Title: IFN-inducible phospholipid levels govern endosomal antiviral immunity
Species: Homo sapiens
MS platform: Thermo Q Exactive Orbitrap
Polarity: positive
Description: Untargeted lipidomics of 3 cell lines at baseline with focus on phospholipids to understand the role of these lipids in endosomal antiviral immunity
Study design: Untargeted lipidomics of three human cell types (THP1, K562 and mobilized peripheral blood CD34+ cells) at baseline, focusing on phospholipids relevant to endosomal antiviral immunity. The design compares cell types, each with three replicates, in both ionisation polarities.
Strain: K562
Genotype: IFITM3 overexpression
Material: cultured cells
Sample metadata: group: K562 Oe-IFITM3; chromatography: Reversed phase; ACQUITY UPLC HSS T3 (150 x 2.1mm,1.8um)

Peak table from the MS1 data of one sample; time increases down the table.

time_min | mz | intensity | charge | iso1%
13.49 | 454.196 | 1.4e4 | - | -
13.51 | 284.972 | 9.0e4 | - | -
13.51 | 134.118 | 8.3e4 | - | -
13.51 | 204.954 | 8.2e4 | - | -
13.51 | 219.207 | 4.2e4 | - | -
13.51 | 144.984 | 3.3e4 | - | -
13.51 | 235.336 | 2.5e4 | - | -
13.51 | 231.251 | 2.4e4 | - | -
13.51 | 166.916 | 2.2e4 | - | -
13.51 | 149.019 | 2.1e4 | - | -
13.51 | 229.963 | 1.7e4 | - | -
13.51 | 127.118 | 1.5e4 | - | -
13.51 | 318.937 | 1.5e4 | - | -
13.51 | 210.205 | 1.2e4 | - | -
13.52 | 204.913 | 6.9e4 | - | -
13.52 | 284.870 | 6.0e4 | - | -
13.52 | 220.019 | 5.4e4 | - | -
13.52 | 262.888 | 5.0e4 | - | -
13.52 | 205.191 | 4.7e4 | - | -
13.52 | 180.894 | 4.3e4 | - | -
13.52 | 249.898 | 3.5e4 | - | -
13.52 | 242.001 | 2.7e4 | - | -
13.52 | 399.249 | 2.3e4 | - | -
13.52 | 191.175 | 2.1e4 | - | -
13.52 | 198.037 | 1.7e4 | - | -
13.52 | 224.212 | 1.4e4 | - | -
13.52 | 220.887 | 1.2e4 | - | -
13.52 | 240.232 | 1.1e4 | - | -
13.54 | 144.928 | 4.6e4 | - | -
13.54 | 246.924 | 3.9e4 | - | -
13.54 | 132.181 | 2.0e4 | - | -
13.54 | 242.962 | 1.2e4 | - | -
13.54 | 188.212 | 1.1e4 | - | -
13.54 | 441.452 | 1.1e4 | - | -
13.54 | 182.165 | 8.0e3 | - | -
13.55 | 328.927 | 2.2e4 | - | -
13.55 | 253.923 | 1.4e4 | - | -
13.55 | 404.819 | 1.0e4 | - | -
13.55 | 160.901 | 9.8e3 | - | -
13.55 | 678.478 | 9.4e3 | - | -
13.55 | 348.366 | 9.0e3 | - | -
13.55 | 355.862 | 8.8e3 | - | -
13.57 | 306.852 | 5.8e4 | - | -
13.57 | 270.885 | 4.5e4 | - | -
13.57 | 154.120 | 4.5e4 | - | -
13.57 | 310.877 | 3.0e4 | - | -
13.57 | 264.846 | 2.5e4 | - | -
13.57 | 292.959 | 1.7e4 | - | -
13.57 | 352.888 | 1.4e4 | - | -
13.57 | 163.148 | 1.4e4 | - | -
13.57 | 210.957 | 1.2e4 | - | -
13.57 | 341.305 | 9.6e3 | - | -
13.57 | 160.144 | 9.2e3 | - | -
13.57 | 290.269 | 9.0e3 | - | -
13.57 | 216.179 | 8.9e3 | - | -
13.57 | 590.425 | 7.6e3 | - | -
13.57 | 388.854 | 6.8e3 | - | -
13.57 | 168.158 | 6.0e3 | - | -
13.58 | 168.946 | 5.5e4 | - | -
13.58 | 250.949 | 2.2e4 | - | -
13.58 | 319.895 | 2.1e4 | - | -
13.58 | 184.181 | 2.0e4 | - | -
13.58 | 141.133 | 1.9e4 | - | -
13.58 | 380.875 | 1.8e4 | - | -
13.58 | 376.849 | 1.7e4 | - | -
13.58 | 398.924 | 1.7e4 | - | -
13.58 | 318.900 | 1.6e4 | - | -
13.58 | 790.558 | 1.6e4 | 1 | 48
13.58 | 304.838 | 1.3e4 | - | -
13.58 | 324.171 | 9.5e3 | - | -
13.58 | 164.118 | 8.8e3 | - | -
13.58 | 424.864 | 7.5e3 | - | -
13.60 | 340.882 | 4.5e4 | - | -
13.60 | 316.921 | 3.9e4 | - | -
13.60 | 245.234 | 2.6e4 | - | -
13.60 | 250.892 | 1.5e4 | - | -
13.60 | 402.882 | 1.3e4 | - | -
13.60 | 210.135 | 1.3e4 | - | -
13.60 | 359.888 | 9.7e3 | - | -
13.60 | 526.314 | 8.5e3 | - | -
13.60 | 446.846 | 8.1e3 | - | -
13.60 | 330.846 | 8.0e3 | - | -
13.60 | 230.854 | 7.5e3 | - | -
13.60 | 146.160 | 7.5e3 | - | -
13.60 | 176.118 | 7.4e3 | - | -
13.60 | 445.233 | 7.0e3 | - | -
13.61 | 184.889 | 6.0e4 | - | -
13.61 | 202.228 | 3.0e4 | - | -
13.61 | 218.186 | 2.7e4 | - | -
13.61 | 421.271 | 1.7e4 | - | -
13.61 | 198.160 | 1.2e4 | - | -
13.61 | 296.918 | 1.1e4 | - | -
13.61 | 305.157 | 1.0e4 | - | -
13.61 | 692.521 | 9.8e3 | - | -
13.61 | 266.891 | 9.7e3 | - | -
13.61 | 147.162 | 9.4e3 | - | -
13.61 | 185.889 | 8.4e3 | - | -
13.61 | 193.002 | 7.3e3 | - | -
13.61 | 349.215 | 7.1e3 | - | -
13.61 | 286.849 | 6.7e3 | - | -
13.63 | 274.910 | 8.3e4 | - | -
13.63 | 213.207 | 6.2e4 | 1 | 13
13.63 | 129.139 | 6.1e4 | - | -
13.63 | 252.228 | 3.6e4 | - | -
13.63 | 132.134 | 3.1e4 | - | -
13.63 | 224.881 | 2.5e4 | - | -
13.63 | 162.907 | 2.4e4 | - | -
13.63 | 230.917 | 1.9e4 | - | -
13.63 | 234.218 | 1.6e4 | - | -
13.63 | 290.853 | 1.4e4 | - | -
13.63 | 292.876 | 1.3e4 | - | -
13.63 | 356.913 | 1.1e4 | - | -
13.63 | 280.163 | 9.0e3 | - | -
13.63 | 208.935 | 8.5e3 | - | -
13.63 | 232.912 | 7.0e3 | - | -
13.63 | 171.095 | 6.6e3 | - | -
13.63 | 179.154 | 6.4e3 | - | -
13.63 | 196.941 | 6.3e3 | - | -
13.64 | 231.218 | 2.3e4 | - | -
13.64 | 162.160 | 1.4e4 | - | -
13.64 | 356.856 | 9.2e3 | - | -
13.64 | 160.181 | 7.7e3 | - | -
13.64 | 368.877 | 6.1e3 | - | -
13.66 | 184.073 | 7.0e4 | - | -
13.66 | 218.223 | 3.0e4 | - | -
13.66 | 156.948 | 1.3e4 | - | -
13.66 | 222.936 | 1.1e4 | - | -
13.66 | 290.884 | 1.0e4 | - | -
13.66 | 164.971 | 9.4e3 | - | -
13.66 | 206.055 | 9.3e3 | - | -
13.66 | 141.134 | 9.2e3 | - | -
13.66 | 191.043 | 8.2e3 | - | -
13.66 | 204.207 | 7.5e3 | - | -
13.66 | 359.240 | 6.8e3 | - | -
13.66 | 262.098 | 6.1e3 | - | -
13.67 | 261.131 | 2.1e4 | - | -
13.67 | 248.082 | 1.6e4 | - | -
13.67 | 156.990 | 1.4e4 | - | -
13.67 | 200.954 | 1.4e4 | - | -
13.67 | 340.081 | 1.4e4 | - | -
13.67 | 178.986 | 1.1e4 | - | -
13.67 | 237.139 | 1.1e4 | - | -
13.67 | 216.207 | 1.0e4 | - | -
13.67 | 221.071 | 8.6e3 | - | -
13.67 | 250.080 | 8.0e3 | - | -
13.67 | 234.085 | 7.7e3 | - | -
13.67 | 244.918 | 7.7e3 | - | -
13.67 | 308.176 | 7.4e3 | - | -
13.69 | 332.869 | 1.3e4 | - | -
13.69 | 294.160 | 1.1e4 | - | -
13.69 | 164.007 | 8.7e3 | - | -
13.69 | 276.908 | 8.5e3 | - | -
13.69 | 220.070 | 7.8e3 | - | -
13.69 | 166.011 | 6.2e3 | - | -
13.70 | 144.982 | 4.4e4 | - | -
13.70 | 191.061 | 4.2e4 | - | -
13.70 | 162.009 | 2.2e4 | - | -
13.70 | 220.925 | 2.1e4 | - | -
13.70 | 268.915 | 2.0e4 | - | -
13.70 | 265.123 | 9.6e3 | - | -
13.70 | 251.155 | 9.6e3 | - | -
13.70 | 164.013 | 9.2e3 | - | -
13.70 | 264.150 | 8.2e3 | - | -
13.70 | 529.985 | 7.7e3 | - | -
13.70 | 298.889 | 6.3e3 | - | -
13.72 | 186.912 | 9.0e4 | - | -
13.72 | 205.065 | 2.3e4 | - | -
13.72 | 193.059 | 2.1e4 | - | -
13.72 | 204.045 | 1.3e4 | - | -
13.72 | 271.890 | 9.9e3 | - | -
13.72 | 203.061 | 6.9e3 | - | -
13.73 | 428.037 | 4.8e4 | 1 | 13
13.73 | 508.004 | 3.7e4 | - | -
13.73 | 266.897 | 2.7e4 | - | -
13.73 | 362.985 | 1.7e4 | - | -
13.73 | 341.004 | 1.4e4 | - | -
13.73 | 450.019 | 1.1e4 | - | -
13.73 | 326.830 | 1.1e4 | - | -
13.73 | 328.853 | 1.0e4 | - | -
13.73 | 284.880 | 1.0e4 | - | -
13.73 | 310.931 | 8.9e3 | - | -
13.73 | 350.918 | 8.2e3 | - | -
13.73 | 322.845 | 7.3e3 | - | -
13.73 | 264.102 | 6.6e3 | - | -
13.73 | 320.913 | 6.1e3 | - | -
13.73 | 344.855 | 5.9e3 | - | -
13.73 | 405.009 | 5.9e3 | - | -
13.73 | 439.213 | 5.6e3 | - | -
13.73 | 669.078 | 5.6e3 | - | -
13.75 | 266.967 | 4.6e4 | - | -
13.75 | 322.993 | 4.3e4 | - | -
13.75 | 242.908 | 2.0e4 | - | -
13.75 | 189.045 | 1.6e4 | - | -
13.75 | 348.070 | 1.3e4 | - | -
13.75 | 249.908 | 8.5e3 | - | -
13.75 | 304.848 | 6.6e3 | - | -
13.75 | 222.092 | 5.7e3 | - | -
13.76 | 226.905 | 5.1e4 | - | -
13.76 | 204.923 | 2.5e4 | - | -
13.76 | 146.980 | 2.0e4 | - | -
13.76 | 232.087 | 1.5e4 | - | -
13.76 | 288.949 | 1.4e4 | - | -
13.76 | 384.967 | 1.3e4 | - | -
13.76 | 278.166 | 1.2e4 | - | -
13.76 | 207.074 | 1.2e4 | - | -
13.76 | 406.949 | 9.7e3 | - | -
13.76 | 220.897 | 7.4e3 | - | -
13.76 | 349.055 | 6.9e3 | - | -
13.76 | 484.976 | 6.4e3 | - | -
13.76 | 472.000 | 6.4e3 | - | -
13.76 | 366.838 | 5.9e3 | - | -
13.78 | 306.871 | 3.0e4 | - | -
13.78 | 205.076 | 2.4e4 | - | -
13.78 | 322.874 | 1.1e4 | - | -
13.78 | 264.889 | 1.0e4 | - | -
13.78 | 246.933 | 9.9e3 | - | -
13.78 | 202.886 | 9.6e3 | - | -
13.78 | 242.879 | 8.3e3 | - | -
13.78 | 187.000 | 6.8e3 | - | -
13.78 | 378.058 | 6.3e3 | - | -
13.78 | 308.908 | 6.1e3 | - | -
13.78 | 214.253 | 5.8e3 | - | -
13.79 | 239.225 | 3.6e4 | - | -
13.79 | 266.244 | 2.1e4 | - | -
13.79 | 244.896 | 1.5e4 | - | -
13.79 | 264.855 | 1.3e4 | - | -
13.79 | 286.837 | 1.1e4 | - | -
13.79 | 444.032 | 1.0e4 | - | -
13.79 | 244.871 | 8.2e3 | - | -
13.79 | 400.040 | 6.7e3 | - | -
13.79 | 388.874 | 6.3e3 | - | -
13.79 | 266.878 | 6.1e3 | - | -
13.81 | 284.889 | 5.6e4 | - | -
13.81 | 338.342 | 9.4e3 | - | -
13.81 | 349.179 | 6.7e3 | - | -
13.82 | 424.363 | 1.6e4 | - | -
13.82 | 300.892 | 1.2e4 | - | -
13.82 | 241.222 | 1.1e4 | - | -
13.82 | 384.814 | 7.4e3 | - | -
13.82 | 426.830 | 6.3e3 | - | -
13.84 | 213.191 | 1.7e4 | - | -
13.84 | 240.925 | 8.9e3 | - | -
13.84 | 502.825 | 6.4e3 | - | -
13.85 | 225.209 | 6.8e4 | 1 | 12
13.85 | 356.076 | 2.4e4 | - | -
13.85 | 460.843 | 9.4e3 | - | -
13.86 | 238.212 | 2.3e4 | - | -
13.86 | 613.160 | 1.0e4 | - | -
13.87 | 211.194 | 4.8e4 | 1 | 8
13.87 | 382.866 | 3.2e4 | - | -
13.87 | 404.848 | 1.7e4 | - | -
13.89 | 398.840 | 8.6e3 | - | -
13.90 | 262.907 | 7.3e4 | - | -
13.90 | 362.832 | 9.8e3 | - | -
13.94 | 300.863 | 1.0e4 | - | -
13.97 | 346.881 | 9.7e3 | - | -
13.97 | 132.134 | 8.7e3 | - | -
14.01 | 222.889 | 6.7e3 | - | -
14.09 | 400.351 | 5.9e3 | - | -
14.09 | 369.867 | 7.7e3 | - | -
14.12 | 347.884 | 5.8e3 | - | -
14.16 | 196.133 | 5.8e3 | - | -
14.21 | 402.345 | 5.9e3 | - | -
14.28 | 169.086 | 5.7e3 | - | -
14.30 | 660.906 | 5.8e3 | - | -
14.37 | 132.133 | 9.7e3 | - | -
14.51 | 126.092 | 6.8e3 | - | -
14.51 | 311.295 | 5.7e3 | - | -
14.68 | 132.134 | 9.6e3 | - | -
14.68 | 202.144 | 6.4e3 | - | -
